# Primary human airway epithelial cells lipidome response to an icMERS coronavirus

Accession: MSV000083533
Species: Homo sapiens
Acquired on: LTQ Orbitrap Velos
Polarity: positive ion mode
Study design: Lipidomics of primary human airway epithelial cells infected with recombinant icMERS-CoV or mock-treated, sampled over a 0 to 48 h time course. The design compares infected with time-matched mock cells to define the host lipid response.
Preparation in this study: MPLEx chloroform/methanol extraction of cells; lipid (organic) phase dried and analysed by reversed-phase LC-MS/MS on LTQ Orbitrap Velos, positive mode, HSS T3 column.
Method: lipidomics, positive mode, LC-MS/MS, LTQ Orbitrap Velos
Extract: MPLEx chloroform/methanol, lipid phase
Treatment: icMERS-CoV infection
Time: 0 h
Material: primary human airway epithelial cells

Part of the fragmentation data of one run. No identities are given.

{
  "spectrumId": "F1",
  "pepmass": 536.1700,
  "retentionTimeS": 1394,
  "m_z": [281.080, 364.333, 503.143, 517.566, 519.122, 519.829],
  "i": [24, 2, 41, 4, 100, 3]
}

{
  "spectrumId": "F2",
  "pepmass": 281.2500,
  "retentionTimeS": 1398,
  "m_z": [95.078, 109.095, 111.043, 123.089, 125.163, 127.028, 137.055, 141.088, 151.122, 155.136, 163.170, 165.134, 169.096, 177.070, 179.111, 183.101, 193.138, 197.098, 205.165, 207.140, 211.124, 221.114, 225.155, 235.221, 245.198, 246.202, 263.201, 264.148],
  "i": [3, 5, 4, 7, 3, 4, 8, 4, 10, 5, 3, 8, 7, 2, 8, 11, 3, 11, 2, 19, 8, 3, 6, 57, 20, 7, 100, 19]
}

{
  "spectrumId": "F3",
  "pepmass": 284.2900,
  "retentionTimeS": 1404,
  "m_z": [81.037, 97.132, 109.090, 124.027, 125.106, 137.151, 158.193, 164.173, 178.204, 206.140, 212.232, 224.197, 226.197, 239.255, 240.276, 242.281, 247.208, 248.246, 249.305, 252.277, 254.316, 256.311, 265.295, 266.282, 267.192],
  "i": [4, 5, 7, 2, 4, 3, 3, 3, 4, 3, 2, 19, 3, 2, 3, 6, 3, 23, 7, 3, 40, 20, 21, 100, 18]
}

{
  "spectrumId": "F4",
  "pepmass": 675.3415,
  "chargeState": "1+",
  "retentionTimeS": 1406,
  "m_z": [184.128, 221.143, 223.122, 225.078, 247.117, 249.073, 283.289, 341.269, 343.198, 351.165, 443.348, 460.042, 525.406, 539.466, 563.414, 574.443, 577.561, 588.239, 590.504, 612.215, 613.560, 615.611, 617.493, 619.346, 639.564, 656.882, 657.635, 658.619],
  "i": [55, 28, 10, 8, 8, 6, 6, 7, 6, 25, 7, 9, 6, 9, 7, 8, 8, 8, 33, 8, 7, 12, 22, 12, 15, 32, 100, 34]
}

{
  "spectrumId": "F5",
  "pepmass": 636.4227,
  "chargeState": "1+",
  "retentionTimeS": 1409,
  "m_z": [184.017, 380.253, 495.476, 551.341, 576.342, 578.353, 580.396, 618.469, 619.603, 621.646],
  "i": [100, 2, 3, 2, 2, 3, 3, 13, 8, 3]
}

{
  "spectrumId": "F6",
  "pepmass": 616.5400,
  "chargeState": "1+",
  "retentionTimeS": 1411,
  "m_z": [140.100, 364.307, 460.499, 461.490, 462.465, 475.491, 476.497, 477.469, 502.571, 503.505, 504.481, 600.607],
  "i": [3, 2, 4, 7, 3, 6, 28, 11, 27, 100, 37, 3]
}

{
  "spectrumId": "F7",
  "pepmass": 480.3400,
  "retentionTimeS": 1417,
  "m_z": [104.076, 125.031, 180.999, 184.022, 240.075, 255.150, 339.277, 340.189, 417.385, 419.367, 420.408, 421.268, 422.244, 445.379, 461.317, 462.348, 463.316],
  "i": [22, 2, 17, 5, 23, 4, 81, 2, 4, 3, 3, 4, 4, 3, 7, 100, 17]
}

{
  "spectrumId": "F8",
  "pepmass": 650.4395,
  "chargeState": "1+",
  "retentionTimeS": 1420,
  "m_z": [184.012, 307.263, 632.582, 633.547],
  "i": [100, 22, 6, 58]
}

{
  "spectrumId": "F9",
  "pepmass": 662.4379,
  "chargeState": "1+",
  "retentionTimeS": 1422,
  "m_z": [184.029, 184.828, 501.449, 522.600, 564.467, 578.424, 604.465, 627.526, 644.371, 645.484],
  "i": [100, 4, 4, 2, 11, 4, 2, 4, 6, 5]
}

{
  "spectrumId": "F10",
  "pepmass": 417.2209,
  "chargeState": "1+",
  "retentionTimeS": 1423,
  "m_z": [105.031, 117.080, 167.057, 177.054, 193.089, 195.203, 207.114, 209.124, 211.126, 217.105, 219.147, 223.148, 229.195, 233.180, 295.200, 297.205, 307.201, 311.205, 321.234, 336.410, 339.215, 354.357, 354.969, 361.231, 381.383, 398.369, 399.308, 400.379],
  "i": [15, 30, 6, 6, 19, 5, 36, 10, 24, 4, 14, 89, 3, 31, 21, 20, 6, 27, 23, 14, 17, 100, 8, 10, 16, 14, 99, 7]
}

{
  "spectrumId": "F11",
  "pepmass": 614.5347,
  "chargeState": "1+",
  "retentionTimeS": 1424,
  "m_z": [140.139, 363.392, 460.450, 475.435, 476.412, 501.551, 502.463, 503.440, 599.656],
  "i": [4, 3, 11, 29, 3, 9, 100, 7, 3]
}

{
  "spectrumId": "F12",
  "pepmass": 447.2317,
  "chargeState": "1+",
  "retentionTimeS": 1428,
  "m_z": [117.016, 193.070, 205.105, 209.083, 231.103, 253.165, 307.229, 308.279, 309.150, 325.128, 327.119, 328.235, 353.220, 356.189, 389.318, 391.162, 411.320, 428.438, 429.292, 430.191, 431.091],
  "i": [4, 6, 4, 3, 10, 9, 4, 3, 27, 13, 100, 2, 2, 3, 2, 4, 4, 3, 36, 4, 10]
}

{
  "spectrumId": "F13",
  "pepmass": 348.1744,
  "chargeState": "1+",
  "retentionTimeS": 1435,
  "m_z": [109.087, 128.126, 147.130, 165.134, 177.220, 189.889, 195.126, 196.132, 208.221, 209.250, 221.159, 236.188, 263.247, 271.050, 276.195, 287.290, 288.266, 292.857, 302.313, 303.287, 304.180, 307.153, 312.366, 313.110, 314.324, 316.280, 330.226, 331.149],
  "i": [7, 6, 6, 7, 5, 6, 23, 23, 7, 5, 5, 7, 5, 13, 7, 6, 6, 19, 8, 8, 13, 12, 8, 52, 8, 5, 100, 64]
}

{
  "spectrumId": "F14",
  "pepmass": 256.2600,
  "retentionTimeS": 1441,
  "m_z": [70.095, 124.871, 149.192, 170.158, 174.203, 177.814, 183.233, 196.095, 197.196, 210.223, 215.154, 223.802, 228.853, 239.219, 239.901],
  "i": [3, 5, 3, 5, 3, 5, 4, 38, 13, 2, 7, 2, 11, 100, 6]
}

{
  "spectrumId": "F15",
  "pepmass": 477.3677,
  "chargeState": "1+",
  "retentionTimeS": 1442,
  "m_z": [195.184, 255.281, 348.371, 357.387, 364.432, 365.424, 389.328, 403.451, 404.381, 415.336, 417.475, 419.442, 421.269, 431.450, 433.493, 434.405, 449.546, 458.473, 459.538, 460.450, 461.362, 469.056],
  "i": [2, 2, 2, 2, 14, 4, 2, 14, 42, 3, 5, 5, 8, 2, 2, 3, 2, 7, 44, 100, 5, 3]
}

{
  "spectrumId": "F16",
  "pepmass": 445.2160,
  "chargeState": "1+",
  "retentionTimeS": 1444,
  "m_z": [105.054, 219.256, 223.238, 233.238, 236.997, 251.210, 301.358, 307.309, 308.042, 309.249, 311.278, 321.380, 323.292, 324.208, 325.352, 327.304, 333.297, 341.173, 367.411, 385.454, 387.430, 389.425, 399.450, 417.459, 427.442, 428.456, 429.254, 430.080],
  "i": [4, 4, 5, 3, 3, 4, 3, 45, 5, 4, 4, 5, 16, 5, 63, 10, 4, 12, 10, 5, 7, 18, 3, 4, 75, 13, 100, 7]
}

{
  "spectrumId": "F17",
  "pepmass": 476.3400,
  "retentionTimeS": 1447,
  "m_z": [195.190, 237.129, 347.191, 363.400, 364.341, 403.253, 419.224, 420.277, 441.423, 458.164, 459.325, 460.227],
  "i": [2, 2, 3, 3, 4, 40, 2, 8, 3, 12, 100, 3]
}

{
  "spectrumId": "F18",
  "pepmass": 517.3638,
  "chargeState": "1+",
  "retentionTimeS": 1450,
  "m_z": [193.128, 247.107, 297.212, 323.152, 337.323, 356.379, 379.373, 385.378, 395.303, 397.242, 413.252, 429.370, 439.290, 441.493, 443.301, 457.283, 458.404, 459.448, 461.304, 473.256, 474.304, 475.487, 481.454, 485.358, 499.376, 500.412, 501.102, 508.596],
  "i": [8, 7, 8, 17, 10, 10, 9, 8, 11, 16, 17, 7, 17, 15, 13, 20, 8, 18, 9, 9, 11, 10, 20, 7, 100, 35, 8, 11]
}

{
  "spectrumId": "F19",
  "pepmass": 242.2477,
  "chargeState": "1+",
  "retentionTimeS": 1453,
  "m_z": [71.090, 106.029, 116.113, 122.160, 123.061, 125.132, 132.047, 137.131, 141.121, 144.098, 158.162, 167.133, 169.058, 172.102, 179.196, 182.194, 184.941, 186.122, 195.124, 196.112, 198.136, 200.134, 206.206, 207.157, 208.142, 224.165, 225.165, 233.297],
  "i": [7, 5, 10, 4, 4, 7, 3, 7, 11, 6, 9, 6, 4, 4, 10, 32, 30, 65, 4, 16, 18, 96, 27, 10, 5, 100, 25, 7]
}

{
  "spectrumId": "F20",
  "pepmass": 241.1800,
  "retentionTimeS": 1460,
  "m_z": [105.114, 139.122, 167.159, 181.204, 183.226, 185.162, 195.191, 205.255, 223.259],
  "i": [3, 2, 8, 13, 3, 100, 6, 8, 51]
}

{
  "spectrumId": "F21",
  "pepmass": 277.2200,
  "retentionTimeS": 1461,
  "m_z": [69.065, 95.088, 111.138, 123.144, 132.156, 135.072, 137.079, 146.143, 147.148, 149.116, 151.072, 161.171, 163.083, 165.149, 175.068, 179.162, 189.245, 191.156, 193.106, 203.075, 207.211, 217.204, 221.227, 231.203, 235.200, 258.296, 259.203, 260.086],
  "i": [6, 4, 18, 4, 6, 14, 7, 21, 4, 15, 19, 5, 23, 23, 100, 5, 3, 3, 4, 9, 4, 3, 5, 5, 4, 3, 44, 8]
}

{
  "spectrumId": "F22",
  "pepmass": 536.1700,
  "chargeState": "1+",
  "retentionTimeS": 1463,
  "m_z": [104.107, 117.070, 149.045, 167.055, 184.073, 221.084, 223.063, 225.042, 239.094, 281.051, 299.061, 326.965, 341.017, 344.976, 355.070, 359.028, 395.306, 415.036, 503.108, 518.361],
  "i": [16, 3, 50, 17, 35, 8, 10, 2, 7, 54, 100, 3, 7, 21, 3, 14, 5, 45, 2, 3]
}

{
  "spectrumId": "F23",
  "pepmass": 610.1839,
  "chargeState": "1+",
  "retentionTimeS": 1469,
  "m_z": [149.045, 167.055, 184.073, 221.084, 225.043, 239.094, 266.999, 281.050, 285.009, 291.194, 292.201, 299.061, 344.976, 355.069, 376.259, 400.984, 415.036, 418.995, 489.054, 526.362],
  "i": [15, 5, 3, 24, 2, 16, 2, 11, 27, 2, 30, 22, 4, 100, 16, 11, 9, 8, 2, 2]
}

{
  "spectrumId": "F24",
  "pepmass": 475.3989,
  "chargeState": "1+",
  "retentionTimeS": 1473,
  "m_z": [209.133, 237.117, 321.231, 322.233, 353.189, 355.208, 363.316, 364.307, 397.251, 401.423, 403.373, 415.266, 417.391, 419.325, 439.334, 456.387, 457.356, 458.340, 460.409, 461.480],
  "i": [4, 2, 28, 3, 3, 3, 100, 7, 2, 4, 8, 3, 4, 26, 3, 2, 26, 5, 18, 2]
}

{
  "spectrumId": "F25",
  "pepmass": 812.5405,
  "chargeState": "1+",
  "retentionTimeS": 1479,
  "m_z": [184.011, 207.932, 454.266, 530.448, 605.595, 627.683, 645.646, 672.531, 714.718, 725.560, 727.560, 752.693, 753.578, 754.628, 794.482, 795.597],
  "i": [7, 84, 3, 3, 84, 50, 6, 4, 38, 100, 3, 3, 4, 3, 8, 6]
}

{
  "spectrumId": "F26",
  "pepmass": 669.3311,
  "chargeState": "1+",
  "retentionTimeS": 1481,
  "m_z": [369.239, 387.187, 433.207, 583.366, 611.506, 613.358, 639.403, 640.128, 651.537],
  "i": [2, 3, 9, 12, 3, 23, 100, 4, 4]
}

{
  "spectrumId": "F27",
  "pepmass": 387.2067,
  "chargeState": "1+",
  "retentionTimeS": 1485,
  "m_z": [181.154, 221.076, 233.106, 239.142, 255.196, 261.213, 267.268, 269.215, 285.232, 309.204, 313.101, 315.320, 317.295, 327.186, 329.372, 330.212, 331.115, 341.240, 345.336, 346.291, 351.174, 355.185, 359.319, 368.451, 369.277, 370.284, 372.296, 373.215],
  "i": [4, 6, 7, 3, 5, 4, 4, 3, 3, 16, 5, 4, 4, 6, 4, 5, 58, 5, 3, 4, 6, 4, 6, 9, 46, 100, 3, 5]
}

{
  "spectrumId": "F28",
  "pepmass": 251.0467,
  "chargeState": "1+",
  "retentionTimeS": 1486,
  "m_z": [105.082, 109.148, 111.121, 117.146, 123.142, 125.038, 127.098, 131.033, 137.152, 141.138, 145.148, 151.149, 153.173, 163.186, 167.179, 175.165, 177.074, 187.234, 191.162, 193.247, 195.124, 209.201, 215.202, 232.149, 233.179, 234.057],
  "i": [3, 6, 4, 2, 17, 2, 3, 4, 7, 2, 5, 6, 3, 5, 4, 8, 10, 6, 8, 12, 4, 13, 7, 4, 100, 5]
}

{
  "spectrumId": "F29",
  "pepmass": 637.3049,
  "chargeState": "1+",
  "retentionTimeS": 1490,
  "m_z": [337.023, 393.086, 469.117, 525.180, 581.242, 637.304],
  "i": [6, 15, 5, 37, 100, 13]
}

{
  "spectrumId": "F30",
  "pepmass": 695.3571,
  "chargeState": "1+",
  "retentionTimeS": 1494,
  "m_z": [184.057, 307.253, 349.879, 353.310, 403.367, 439.425, 491.267, 535.260, 571.606, 575.468, 577.205, 580.659, 594.509, 597.590, 608.540, 610.443, 618.913, 634.504, 635.386, 636.449, 637.428, 639.456, 649.811, 660.247, 663.425, 676.572, 677.501, 678.471],
  "i": [16, 12, 7, 6, 6, 6, 6, 7, 14, 7, 6, 6, 19, 9, 7, 9, 7, 8, 27, 10, 14, 19, 11, 16, 6, 18, 100, 28]
}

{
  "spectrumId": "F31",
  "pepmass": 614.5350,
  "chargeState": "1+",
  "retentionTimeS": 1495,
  "m_z": [140.125, 357.047, 358.038, 359.028, 363.301, 415.342, 460.403, 475.429, 476.398, 501.560, 502.449, 503.440, 596.428, 597.461, 599.496],
  "i": [5, 6, 3, 4, 3, 6, 11, 30, 5, 11, 100, 16, 4, 15, 3]
}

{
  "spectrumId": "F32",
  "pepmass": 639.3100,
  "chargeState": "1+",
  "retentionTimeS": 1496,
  "m_z": [337.023, 338.027, 339.028, 393.086, 394.089, 395.091, 471.123, 525.180, 526.183, 527.186, 582.246, 583.249, 639.311],
  "i": [3, 3, 2, 4, 7, 7, 3, 3, 14, 31, 22, 100, 16]
}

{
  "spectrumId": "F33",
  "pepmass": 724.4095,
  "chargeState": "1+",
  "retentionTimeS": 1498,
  "m_z": [539.570, 563.544, 577.399, 594.454, 599.698, 600.649, 603.504, 604.413, 611.547, 620.596, 625.511, 626.575, 629.319, 637.448, 638.663, 662.621, 664.643, 665.644, 675.631, 680.421, 681.701, 687.849, 690.491, 692.492, 693.575, 705.429, 706.563, 707.581],
  "i": [11, 15, 11, 14, 34, 18, 15, 29, 14, 12, 29, 32, 21, 74, 12, 11, 17, 67, 13, 13, 23, 15, 29, 13, 13, 26, 100, 85]
}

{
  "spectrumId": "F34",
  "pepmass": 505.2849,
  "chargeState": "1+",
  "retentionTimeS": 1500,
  "m_z": [91.054, 106.890, 108.044, 120.021, 123.081, 129.065, 132.898, 143.089, 149.044, 156.999, 165.980, 197.165, 219.800, 221.095, 239.106, 241.216, 242.218, 300.245, 308.294, 311.292, 412.047, 446.273, 447.126, 469.101],
  "i": [5, 3, 41, 3, 3, 3, 3, 3, 7, 3, 3, 18, 3, 14, 100, 5, 5, 3, 4, 8, 6, 5, 3, 4]
}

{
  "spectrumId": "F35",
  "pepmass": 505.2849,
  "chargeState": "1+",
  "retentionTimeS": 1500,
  "m_z": [221.076, 223.185, 239.115, 241.300, 281.179, 282.324, 283.156, 337.322, 343.279, 364.402, 375.300, 391.341, 392.389, 405.275, 417.326, 428.523, 429.436, 445.422, 447.204, 449.391, 461.479, 469.497, 471.345, 473.488, 475.405, 486.842, 487.516, 488.413],
  "i": [5, 5, 79, 23, 6, 7, 13, 6, 5, 6, 6, 5, 5, 5, 8, 6, 7, 19, 6, 12, 7, 24, 5, 7, 6, 6, 100, 30]
}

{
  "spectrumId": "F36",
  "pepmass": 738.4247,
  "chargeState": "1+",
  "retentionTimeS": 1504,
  "m_z": [102.091, 102.128, 127.122, 176.982, 179.154, 184.074, 197.867, 207.095, 228.234, 361.175, 410.959, 488.960, 525.170, 664.597, 695.312],
  "i": [77, 100, 32, 32, 35, 81, 40, 35, 33, 30, 39, 31, 47, 30, 30]
}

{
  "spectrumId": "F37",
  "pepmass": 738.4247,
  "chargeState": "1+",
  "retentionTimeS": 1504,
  "m_z": [319.168, 397.145, 480.410, 540.438, 544.446, 553.704, 565.212, 566.375, 568.314, 581.558, 595.533, 597.476, 608.292, 637.362, 640.646, 651.536, 659.389, 664.508, 675.581, 677.783, 678.568, 679.431, 680.579, 684.729, 692.616, 694.307, 720.485, 721.535],
  "i": [11, 11, 21, 13, 16, 23, 15, 12, 13, 14, 27, 24, 13, 94, 18, 11, 18, 39, 16, 28, 59, 21, 63, 24, 17, 16, 100, 65]
}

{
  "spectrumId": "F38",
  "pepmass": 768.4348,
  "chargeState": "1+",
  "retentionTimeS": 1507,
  "m_z": [184.089, 512.373, 604.855, 618.042, 627.693, 628.808, 638.603, 659.429, 660.439, 667.621, 670.829, 678.574, 680.041, 683.407, 692.861, 694.588, 707.714, 708.706, 709.613, 710.397, 724.559, 725.664, 732.555, 733.532, 736.525, 750.592, 751.672, 752.659],
  "i": [16, 22, 15, 20, 61, 18, 17, 36, 28, 17, 18, 15, 18, 16, 16, 13, 22, 34, 100, 34, 17, 25, 13, 13, 18, 94, 75, 17]
}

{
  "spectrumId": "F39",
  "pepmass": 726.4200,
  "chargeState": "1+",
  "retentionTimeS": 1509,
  "m_z": [184.042, 364.308, 390.347, 538.880, 542.547, 605.695, 606.592, 613.590, 627.611, 628.557, 637.357, 639.486, 659.497, 666.450, 667.532, 668.481, 677.000, 677.653, 681.397, 687.749, 690.713, 691.536, 692.499, 699.278, 700.390, 707.647, 708.558, 709.612],
  "i": [9, 9, 8, 7, 10, 14, 15, 7, 57, 38, 63, 11, 10, 100, 75, 19, 13, 13, 7, 12, 16, 14, 7, 17, 9, 31, 57, 13]
}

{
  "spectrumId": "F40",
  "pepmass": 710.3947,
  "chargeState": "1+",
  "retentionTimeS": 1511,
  "m_z": [184.042, 311.012, 415.276, 525.531, 573.633, 590.592, 595.575, 612.828, 623.624, 625.525, 636.550, 637.375, 638.389, 650.593, 651.604, 652.540, 653.379, 654.417, 660.395, 666.233, 667.986, 675.680, 678.546, 680.259, 691.572, 692.546, 693.502, 701.743],
  "i": [5, 4, 4, 5, 5, 6, 4, 7, 4, 6, 5, 100, 4, 13, 11, 8, 5, 8, 6, 4, 5, 6, 4, 8, 14, 44, 19, 7]
}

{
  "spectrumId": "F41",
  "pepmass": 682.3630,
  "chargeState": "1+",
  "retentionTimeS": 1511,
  "m_z": [102.128, 147.117, 184.073, 239.047, 337.023, 393.086, 469.115, 510.372, 525.180, 567.384, 581.242, 637.306],
  "i": [2, 3, 8, 2, 16, 25, 8, 3, 50, 4, 100, 9]
}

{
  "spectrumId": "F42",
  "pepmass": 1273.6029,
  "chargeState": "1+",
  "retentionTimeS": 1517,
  "m_z": [469.225, 525.196, 581.298, 637.355],
  "i": [4, 14, 47, 100]
}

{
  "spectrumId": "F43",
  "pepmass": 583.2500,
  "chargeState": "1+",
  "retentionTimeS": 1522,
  "m_z": [470.238, 525.573, 526.302, 527.185],
  "i": [2, 25, 100, 22]
}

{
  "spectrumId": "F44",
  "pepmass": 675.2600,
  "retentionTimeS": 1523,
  "m_z": [160.072, 184.056, 297.201, 335.282, 482.552, 485.284, 489.425, 498.489, 516.480, 563.357, 577.484, 581.624, 584.831, 602.526, 612.652, 613.567, 614.537, 615.478, 616.680, 617.528, 618.469, 619.540, 627.641, 629.499, 641.345, 656.586, 657.511, 658.517],
  "i": [8, 56, 8, 8, 5, 5, 6, 9, 8, 13, 6, 5, 7, 7, 9, 5, 9, 19, 7, 10, 8, 7, 6, 8, 7, 21, 100, 53]
}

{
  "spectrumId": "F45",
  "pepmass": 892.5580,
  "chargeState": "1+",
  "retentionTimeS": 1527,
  "m_z": [93.896, 100.018, 207.998, 256.262, 307.275, 332.719, 339.001, 356.045, 360.090, 393.085, 525.179, 581.240, 637.305, 659.078, 659.288, 685.607, 775.451, 849.555],
  "i": [4, 3, 16, 19, 3, 4, 3, 3, 3, 4, 30, 100, 30, 4, 7, 5, 3, 4]
}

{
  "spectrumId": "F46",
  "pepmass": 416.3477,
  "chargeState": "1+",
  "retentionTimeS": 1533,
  "m_z": [117.139, 155.159, 195.129, 208.109, 209.093, 211.236, 219.186, 233.297, 272.335, 285.239, 297.310, 298.333, 311.239, 312.345, 318.389, 321.290, 338.343, 339.317, 357.341, 358.367, 360.339, 370.409, 371.314, 380.396, 381.289, 389.474, 398.376, 399.309],
  "i": [5, 4, 5, 8, 4, 6, 4, 5, 7, 4, 36, 4, 7, 15, 6, 6, 14, 6, 6, 6, 7, 6, 5, 14, 16, 4, 100, 65]
}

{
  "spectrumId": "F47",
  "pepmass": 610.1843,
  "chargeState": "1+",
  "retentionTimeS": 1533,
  "m_z": [149.045, 167.055, 184.073, 221.084, 225.042, 239.095, 266.999, 281.051, 285.009, 292.202, 299.061, 344.977, 355.070, 373.080, 376.259, 400.984, 415.036, 418.995],
  "i": [16, 5, 3, 22, 2, 16, 3, 11, 26, 7, 21, 5, 100, 2, 3, 9, 10, 7]
}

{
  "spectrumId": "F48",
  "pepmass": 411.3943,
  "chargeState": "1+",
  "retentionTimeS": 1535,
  "m_z": [123.024, 193.105, 229.063, 273.254, 281.217, 289.286, 291.289, 293.243, 296.330, 297.303, 307.155, 313.376, 323.282, 327.193, 333.171, 351.266, 352.222, 353.338, 355.336, 365.352, 367.110, 368.323, 369.271, 375.313, 376.304, 383.282, 393.257, 394.323],
  "i": [5, 7, 6, 6, 5, 8, 11, 5, 4, 5, 19, 5, 9, 5, 24, 16, 6, 6, 11, 11, 7, 7, 15, 9, 12, 7, 100, 27]
}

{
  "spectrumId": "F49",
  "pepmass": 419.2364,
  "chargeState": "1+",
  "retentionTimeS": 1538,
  "m_z": [117.086, 181.112, 193.139, 219.103, 221.110, 297.207, 323.263, 401.310],
  "i": [33, 2, 18, 6, 44, 100, 3, 6]
}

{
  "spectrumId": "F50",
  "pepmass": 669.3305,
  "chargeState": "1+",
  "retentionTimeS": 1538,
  "m_z": [181.026, 189.031, 227.046, 245.093, 283.109, 313.120, 339.171, 353.188, 369.182, 383.197, 501.144, 557.206, 613.268, 669.331],
  "i": [17, 2, 3, 7, 12, 31, 3, 3, 100, 3, 4, 55, 97, 51]
}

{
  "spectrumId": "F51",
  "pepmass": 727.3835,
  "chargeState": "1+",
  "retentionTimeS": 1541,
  "m_z": [339.311, 390.316, 546.413, 630.710, 652.395, 667.486, 668.785, 669.432, 670.427, 698.438, 709.570, 710.517, 711.611],
  "i": [4, 18, 8, 2, 4, 2, 7, 74, 100, 2, 2, 12, 5]
}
